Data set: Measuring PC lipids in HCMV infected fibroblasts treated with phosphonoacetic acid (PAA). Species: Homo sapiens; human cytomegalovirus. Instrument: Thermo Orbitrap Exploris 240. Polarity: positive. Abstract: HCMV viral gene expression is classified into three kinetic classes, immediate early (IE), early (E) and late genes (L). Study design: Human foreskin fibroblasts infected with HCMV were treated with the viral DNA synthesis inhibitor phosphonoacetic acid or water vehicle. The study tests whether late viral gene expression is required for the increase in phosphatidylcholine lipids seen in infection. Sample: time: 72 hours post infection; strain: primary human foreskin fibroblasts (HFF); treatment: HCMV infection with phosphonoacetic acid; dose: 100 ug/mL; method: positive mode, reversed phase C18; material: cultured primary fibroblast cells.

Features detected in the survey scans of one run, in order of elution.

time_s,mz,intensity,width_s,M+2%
485,430.2437,4.4e5,9,-
485,878.5852,4.2e5,14,-
485,828.6431,3.2e5,5,-
485,576.4168,2.8e5,4,-
485,775.6311,2.5e5,9,-
485,744.5556,2.3e5,5,-
486,480.3083,5.4e5,5,-
487,1174.7581,6.5e5,4,-
487,784.6197,5.6e5,17,-
487,888.6475,4.5e5,18,-
487,704.5578,4.1e5,7,-
487,824.6432,3.6e5,9,-
488,895.5763,5.6e5,13,-
488,821.6517,4.6e5,12,-
489,817.6402,7.7e5,15,-
490,1162.8185,7.6e5,5,-
490,1184.8000,6.2e5,5,-
490,832.6028,5.4e5,5,-
490,761.6230,5.2e5,14,-
490,237.1638,4.4e5,11,-
490,611.5437,4.0e5,8,-
490,694.4960,3.8e5,7,-
490,816.6069,3.0e5,6,-
491,804.6039,7.7e5,4,-
491,792.5669,5.8e5,8,-
491,822.5788,5.6e5,5,-
491,892.6572,5.5e5,9,-
491,762.5590,4.8e5,7,-
491,694.6340,4.6e5,9,-
491,852.5880,3.6e5,12,-
491,838.6863,3.3e5,9,-
491,762.5279,3.1e5,17,-
491,767.5584,2.3e5,4,-
492,818.5847,5.4e5,5,-
492,843.7391,3.8e5,4,-
492,847.6256,2.9e5,17,-
493,885.7860,6.1e5,5,-
493,680.6657,5.9e5,4,-
493,587.5489,5.7e5,4,-
493,972.5879,5.4e5,14,-
493,615.4957,2.4e5,9,-
494,760.6195,7.4e5,18,-
494,824.5536,3.3e5,10,-
495,846.6218,6.6e5,17,-
495,371.3155,5.2e5,146,-
495,899.7215,3.0e5,3,-
496,872.6379,5.5e5,22,-
496,296.3311,5.1e5,4,-
496,748.5844,1.7e5,8,-
496,648.6289,1.6e5,4,-
496,532.3993,1.3e5,8,-
496,282.2216,1.1e5,5,-
497,490.3891,1.7e5,21,-
497,518.4927,1.6e5,5,-
498,824.6151,6.1e5,11,-
498,825.6845,5.9e5,10,-
498,805.5500,1.8e5,43,-
498,704.5783,1.5e5,10,-
498,472.4362,1.5e5,7,-
498,914.6616,1.3e5,7,-
498,660.5559,5.8e5,6,-
498,778.5718,5.3e5,5,-
498,430.2434,3.9e5,136,-
498,702.6025,2.3e5,7,-
498,682.6341,2.3e5,4,-
498,610.6243,1.9e5,25,-
498,800.5556,1.8e5,10,-
498,626.5866,1.3e5,5,-
499,466.3798,6.4e5,51,-
499,1033.8235,4.4e5,4,-
499,1075.8709,3.2e5,5,-
499,945.6258,2.4e5,10,-
499,868.6040,2.1e5,21,-
499,279.0932,1.7e5,8,-
500,1012.7059,4.5e5,4,-
500,644.5973,2.8e5,11,-
500,632.5976,2.8e5,5,-
500,769.5546,2.1e5,10,-
500,718.5371,1.9e5,15,-
500,520.3992,1.9e5,12,-
500,678.6031,1.6e5,9,-
500,836.5426,1.5e5,15,-
500,720.5544,1.2e5,20,-
501,811.6668,6.8e5,13,-
501,796.5835,5.9e5,8,-
501,614.5351,3.7e5,7,-
501,920.6432,3.5e5,13,-
501,786.6335,2.7e5,10,-
501,965.6249,2.1e5,11,-
501,656.5826,2.0e5,7,-
501,564.4258,2.0e5,10,-
501,823.1607,2.0e5,10,-
501,704.5230,1.7e5,13,-
501,837.7028,1.6e5,4,-
501,240.2321,1.2e5,7,-
501,550.4102,1.1e5,24,-
502,836.1684,6.1e5,10,-
502,903.6539,4.6e5,10,-
502,1000.7664,3.9e5,5,-
502,1022.7467,3.8e5,4,-
502,636.5562,3.3e5,9,-
502,698.6286,3.1e5,5,-
502,726.5024,2.3e5,16,-
502,684.6143,2.2e5,8,-
502,893.6248,2.1e5,12,-
502,858.6787,2.1e5,4,-
502,578.4412,2.0e5,12,-
502,754.5368,1.8e5,15,-
502,592.4570,1.6e5,15,-
502,849.6542,1.4e5,25,-
502,1243.5897,1.1e5,7,-
502,258.1797,9.7e4,9,-
503,576.5712,6.2e5,5,-
503,890.6639,4.9e5,14,-
503,862.6281,4.8e5,14,-
503,1108.6198,2.7e5,11,-
503,987.6149,2.6e5,10,-
503,904.1565,2.4e5,12,-
503,842.5917,2.2e5,21,-
503,274.2740,1.2e5,22,-
503,687.2019,7.9e4,7,-
504,894.6227,3.0e5,13,-
504,812.6989,2.6e5,4,-
504,1039.6291,1.6e5,11,-
504,425.4464,1.6e5,12,-
504,491.3928,1.1e5,7,-
504,707.5426,1.1e5,11,-
505,798.6810,5.9e5,5,-
505,642.6029,5.8e5,5,-
505,820.6626,5.2e5,5,-
505,822.5985,4.3e5,8,-
505,532.3397,2.5e5,8,-
505,202.1802,2.0e5,96,-
506,591.4957,7.2e5,4,-
506,551.5032,4.8e5,8,-
506,313.2737,4.2e5,5,-
506,656.6184,4.0e5,5,-
506,607.4699,1.9e5,4,-
506,216.1958,1.6e5,64,-
506,312.3261,1.1e5,19,-
507,721.7185,6.9e5,8,15
507,642.5797,4.4e5,7,-
507,1107.6160,3.2e5,16,-
507,693.6863,2.5e5,9,-
508,707.7016,3.7e5,8,-
508,846.6787,3.3e5,4,-
508,824.6978,2.2e5,5,-
508,551.5510,2.0e5,5,-
508,1056.6184,1.2e5,9,-
508,890.5862,9.5e4,7,-
509,679.6709,2.3e5,7,-
509,889.6482,1.4e5,12,-
509,479.4078,1.1e5,6,-
509,962.5441,9.7e4,10,-
510,804.5865,7.8e5,7,-
510,861.6814,2.6e5,12,-
510,439.4623,1.7e5,13,-
510,489.3135,1.3e5,6,-
510,640.6626,1.0e5,9,-
510,526.4312,1.0e5,10,-
510,898.6484,7.8e4,18,-
510,839.5623,7.6e4,6,-
511,1164.8339,1.4e5,4,-
511,692.6186,9.6e4,6,-
512,1007.7887,3.2e5,6,-
512,792.5909,7.7e4,6,-
513,577.5188,6.6e5,6,-
513,633.4853,5.3e5,5,-
513,808.6213,4.4e5,13,-
513,339.2893,2.6e5,12,-
513,772.5884,1.9e5,13,-
513,819.6574,1.7e5,13,-
513,830.6029,1.6e5,10,-
513,1371.3841,1.3e5,5,-
513,1162.3412,1.2e5,4,-
513,640.6241,1.1e5,4,-
513,595.5289,1.1e5,4,-
513,546.4515,1.0e5,12,-
513,1370.3817,9.2e4,4,-
513,221.1173,8.8e4,5,-
513,248.0254,8.5e4,13,-
513,835.2390,7.2e4,4,-
514,690.6504,4.3e5,5,-
514,684.5700,3.9e5,5,-
514,850.6337,3.4e5,5,-
514,691.6538,3.1e5,4,-
514,1058.8732,2.9e5,5,-
514,855.6662,1.6e5,21,-
514,283.2631,1.0e5,22,-
514,779.5920,9.4e4,16,-
515,823.6668,3.3e5,11,-
515,778.5533,1.7e5,27,-
515,536.3704,1.4e5,6,-
516,849.6831,2.1e5,13,-
516,372.3190,1.1e5,30,-
517,618.5455,5.1e5,5,-
517,666.6392,4.0e5,5,-
517,854.6632,3.8e5,9,-
517,780.5894,3.6e5,7,-
517,660.5922,3.1e5,3,-
517,608.5976,2.7e5,4,-
517,622.6129,2.5e5,6,-
517,361.2739,2.4e5,4,-
517,623.5011,2.1e5,4,-
517,702.6395,1.9e5,6,-
517,773.6548,1.5e5,8,-
517,688.6225,1.5e5,5,-
517,674.6077,1.4e5,6,-
517,802.5698,1.4e5,8,-
517,611.1850,1.1e5,20,-
517,848.6175,9.7e4,12,-
517,562.4463,8.6e4,18,-
517,734.6045,8.5e4,7,-
517,240.2323,8.0e4,10,-
517,640.6622,7.7e4,11,-
518,800.6515,8.2e5,20,-
518,694.6343,4.6e5,7,-
518,970.6539,3.6e5,4,-
518,1224.9559,2.1e5,5,-
518,650.6443,1.6e5,5,-
518,601.5181,1.3e5,5,-
518,959.6416,1.2e5,8,-
519,643.5274,7.3e5,6,-
519,708.6497,5.0e5,5,-
519,848.6524,2.8e5,19,-
519,659.5005,2.5e5,6,-
519,632.6339,2.5e5,4,-
519,686.5713,1.8e5,5,-
519,857.7387,1.4e5,5,-
519,332.3312,1.3e5,15,-
519,660.6142,1.2e5,14,-
519,917.6820,9.5e4,17,-
519,453.3666,7.9e4,20,-
519,244.2271,7.6e4,12,-
519,621.5440,7.1e4,5,-
519,591.4365,6.2e4,12,-
520,603.5345,3.2e5,7,-
520,875.6560,2.4e5,16,-
520,698.2548,1.8e5,10,49
520,1075.7127,1.1e5,14,-
520,467.3825,8.1e4,10,-
520,763.5988,7.0e4,12,-
520,866.5877,6.8e4,7,-
520,531.4621,6.8e4,10,-
521,656.5961,5.6e5,4,-
521,735.7339,5.5e5,6,17
521,721.7181,3.9e5,5,-
521,707.7018,2.7e5,7,-
521,693.6861,2.7e5,5,-
521,876.6656,2.5e5,8,-
521,678.6506,2.0e5,4,-
521,911.8021,1.4e5,5,-
521,792.5655,1.3e5,25,-
521,352.8978,1.1e5,5,-
521,821.7060,8.2e4,5,-
522,704.6189,6.7e5,5,-
522,746.6657,6.2e5,6,13
522,653.6747,5.8e5,8,-
522,667.5272,5.7e5,5,-
522,730.6135,5.0e5,5,-
522,732.6495,3.4e5,5,-
522,718.6342,3.3e5,6,-
522,939.8337,2.4e5,6,-
522,728.6552,2.0e5,5,-
522,627.5344,1.3e5,5,-
522,492.8840,6.4e4,11,-
523,644.5608,3.6e5,5,-
523,806.6029,2.4e5,8,-
523,686.6085,2.2e5,5,-
523,683.5011,2.1e5,5,-
523,649.5167,1.4e5,6,-
523,431.2376,1.3e5,15,-
523,768.5527,1.3e5,11,-
523,684.6502,1.3e5,9,-
523,258.1799,9.9e4,17,-
523,812.6477,8.1e4,11,-
523,784.6214,7.0e5,9,-
523,835.6656,4.9e5,7,-
523,850.6670,4.6e5,12,-
523,672.6290,3.0e5,8,-
523,916.6787,1.9e5,24,-
523,311.2344,7.2e4,12,-
523,754.5361,6.6e4,8,-
524,548.5037,4.2e5,5,-
524,590.5506,1.4e5,4,-
524,1024.7643,1.4e5,4,-
524,762.6338,1.1e5,18,-
524,828.5842,1.1e5,5,-
524,710.6650,1.1e5,4,-
524,836.5428,1.1e5,9,-
524,632.5978,1.1e5,4,-
524,289.2097,9.8e4,12,-
524,787.6375,9.0e4,13,-
524,624.2359,8.0e4,9,-
524,863.6507,7.8e4,4,-
524,567.5730,7.8e4,18,-
524,556.2548,6.3e4,8,-
525,874.6529,4.8e5,27,-
525,901.6713,1.2e5,14,-
525,814.5583,1.0e5,8,-
525,686.4393,9.6e4,16,-
526,689.5871,1.1e5,8,-
526,688.5876,1.1e5,9,-
526,868.6042,1.0e5,10,-
526,626.5718,9.9e4,10,-
526,794.6427,8.7e4,6,-
526,258.2700,6.8e4,7,-
527,706.6129,5.3e5,4,-
527,660.6305,4.1e5,4,-
527,685.2034,2.7e5,219,-
527,896.6368,2.2e5,25,-
527,778.5899,1.5e5,38,-
527,989.6308,1.4e5,7,-
527,277.1797,1.1e5,20,-
528,802.6324,7.9e5,8,11
528,974.6595,5.6e5,11,-
528,853.6551,4.2e5,9,-
528,827.6713,3.4e5,15,-
528,824.6150,2.3e5,7,-
528,880.6762,1.3e5,18,-
528,482.4048,1.2e5,23,-
528,1245.6056,1.2e5,18,-
528,550.4102,1.2e5,8,-
528,1041.6452,9.3e4,12,-
529,834.6380,4.0e5,5,-
529,905.6689,2.1e5,10,-
529,856.6193,1.7e5,4,-
529,701.4095,1.1e5,32,-
530,695.7013,7.0e5,5,-
530,681.6861,5.9e5,6,-
530,1109.6317,3.5e5,12,-
530,922.6581,3.1e5,12,-
530,666.6513,3.0e5,5,-
530,660.5686,2.5e5,4,-
530,897.6386,1.6e5,27,-
530,300.0721,9.3e4,23,-
531,826.7130,3.1e5,5,-
531,918.6948,2.9e5,19,-
531,1034.8723,2.8e5,4,-
531,838.1841,2.6e5,8,-
531,848.6945,2.3e5,4,-
531,900.6685,2.2e5,16,-
531,642.5663,2.2e5,5,-
531,726.6612,1.4e5,6,-
531,698.6298,9.1e4,14,-
532,863.6976,6.0e5,12,-
532,850.6296,3.6e5,5,-
532,810.6365,2.8e5,12,-
532,1031.6159,1.3e5,10,-
532,1058.6345,1.2e5,10,-
532,526.4309,1.1e5,47,-
532,687.2007,1.1e5,14,-
532,536.1648,8.0e4,11,-
533,1296.2501,5.7e5,4,60
533,555.5349,2.0e5,4,-
533,857.6825,1.8e5,12,-
533,876.6848,1.3e5,9,-
533,895.6403,1.3e5,10,-
533,935.6491,1.1e5,10,-
533,785.5885,1.1e5,14,-
533,844.6053,1.1e5,12,-
534,826.6676,5.6e5,23,-
534,612.6075,4.0e5,5,-
534,763.7286,4.0e5,6,-
534,806.5858,2.8e5,5,-
534,813.5452,1.7e5,26,-
534,635.5015,1.5e5,6,-
534,726.5025,1.5e5,12,-
534,999.6734,1.4e5,17,-
534,780.6262,1.1e5,5,-
534,777.6558,1.1e5,22,-
535,614.5716,6.8e5,6,-
535,698.6653,4.7e5,6,-
535,619.5269,4.6e5,6,-
535,684.6497,2.0e5,7,-
535,919.6981,1.7e5,17,-
535,546.4516,8.0e4,25,-
535,704.5783,7.5e4,21,-
536,894.6943,6.6e5,28,-
536,656.6182,5.3e5,5,-
536,579.5343,5.0e5,6,-
536,818.6600,9.9e4,13,-
537,852.6470,3.7e5,7,-
537,313.2737,1.4e5,9,-
537,855.6657,1.1e5,11,-
537,640.6624,1.0e5,23,-
538,581.5506,2.1e5,5,-
538,603.5328,1.9e5,5,-
538,654.6389,1.4e5,8,-
538,563.5398,1.1e5,6,-
538,702.8638,7.1e4,4,-
539,606.6182,2.7e5,5,-
539,720.6504,2.2e5,8,-
539,682.6712,1.3e5,9,-
539,446.8877,7.5e4,21,-
539,819.7174,7.2e4,6,-
540,624.6260,5.2e5,4,-
540,706.6344,4.6e5,6,-
540,710.6655,4.2e5,6,-
540,748.6815,3.6e5,6,-
